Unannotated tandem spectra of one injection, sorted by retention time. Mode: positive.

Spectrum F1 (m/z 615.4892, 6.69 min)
very strong (>70%): 89.0582, 213.1262, 216.9990, 615.4902 | strong (30-70%): 133.0879, 158.0859, 197.0318, 198.9768, 202.0920, 263.9405, 271.2021, 281.1858, 332.8418, 447.1461, 535.2292, 554.2698, 567.1432, 613.2172

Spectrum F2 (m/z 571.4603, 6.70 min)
very strong (>70%): 89.0618, 133.0805, 142.9392, 313.2750, 371.2345, 412.2172 | strong (30-70%): 117.0521, 180.1111, 191.1174, 240.0437, 279.1135, 300.0830, 321.9061, 381.1924, 406.0663, 470.3695, 489.3521, 554.5800

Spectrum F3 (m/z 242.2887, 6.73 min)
very strong (>70%): 242.2859 | medium (10-30%): 85.1001, 88.9123 | weak (<10%): 115.9770, 171.0253, 175.0325

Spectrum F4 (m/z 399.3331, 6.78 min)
very strong (>70%): 287.1433 | strong (30-70%): 110.0601, 135.0007, 149.1340, 161.1373, 175.0132, 175.1136, 220.8953, 234.9046, 255.2259, 257.0055, 277.2259, 282.0679, 286.1986, 339.2885, 383.7199, 385.7146, 397.1750

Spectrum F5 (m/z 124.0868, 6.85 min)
very strong (>70%): 124.0874 | weak (<10%): 119.9575

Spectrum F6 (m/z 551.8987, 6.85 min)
very strong (>70%): 175.1310, 244.1688, 429.2845 | strong (30-70%): 106.0502, 189.0803, 242.9956, 252.0810, 255.9101, 273.1859, 280.9167, 333.2173, 389.2547, 473.1732, 479.1703, 504.5437, 527.7635, 538.2064, 544.8981

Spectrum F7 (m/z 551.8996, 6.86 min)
very strong (>70%): 117.9996, 175.1297, 186.1236, 549.2972 | strong (30-70%): 96.0505, 104.1090, 117.0916, 128.9976, 157.1056, 255.1512, 261.0233, 311.1648, 438.0380, 461.2572, 472.3871, 488.3406, 534.2191, 543.8610

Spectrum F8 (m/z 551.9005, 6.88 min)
very strong (>70%): 100.0839, 117.0914, 244.1719, 487.3508, 549.3112 | strong (30-70%): 175.1315, 183.1261, 186.0254, 217.1177, 232.9305, 244.9461, 276.8227, 336.2333, 382.3127, 389.2520, 473.9672, 534.2073, 549.1444

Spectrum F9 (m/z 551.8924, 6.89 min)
very strong (>70%): 117.0917 | strong (30-70%): 78.0623, 184.9735, 254.8695, 267.0365, 479.2265, 507.2138, 513.1639, 518.3346, 543.8898 | medium (10-30%): 140.0688, 155.1094, 331.2096, 382.3057, 461.7880, 484.2513, 517.2004, 539.3506

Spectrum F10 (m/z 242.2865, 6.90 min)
very strong (>70%): 242.2873 | medium (10-30%): 225.1186 | weak (<10%): 80.9473, 141.0419, 149.0912, 165.0050, 175.0570, 201.1373, 204.0854, 211.0092

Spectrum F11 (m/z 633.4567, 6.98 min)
very strong (>70%): 633.4560 | weak (<10%): 117.0693, 183.0710, 186.0775, 274.1146, 284.0871, 319.9744, 334.0289, 371.3710, 396.2757, 515.3235, 519.3804, 548.0458, 558.9854, 566.8809, 587.1221, 629.4973, 631.4053

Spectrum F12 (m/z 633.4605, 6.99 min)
very strong (>70%): 633.4635 | weak (<10%): 89.0621, 113.0631, 144.0979, 161.1314, 182.0744, 245.0216, 256.9245, 263.1257, 268.1581, 274.1101, 279.1139, 319.1779, 386.2229, 430.9201, 448.2056, 578.0322, 601.2734

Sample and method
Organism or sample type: Homo sapiens
Acquired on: impact
Study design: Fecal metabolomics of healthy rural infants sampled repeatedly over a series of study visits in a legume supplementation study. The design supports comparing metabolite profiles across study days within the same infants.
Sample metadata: method: C18 reverse phase, ESI positive, Maxis Impact HD; material: feces; extract: ethanol-water (9:1); time: day 2; clinical group: healthy
Title: Malawi Legume Study
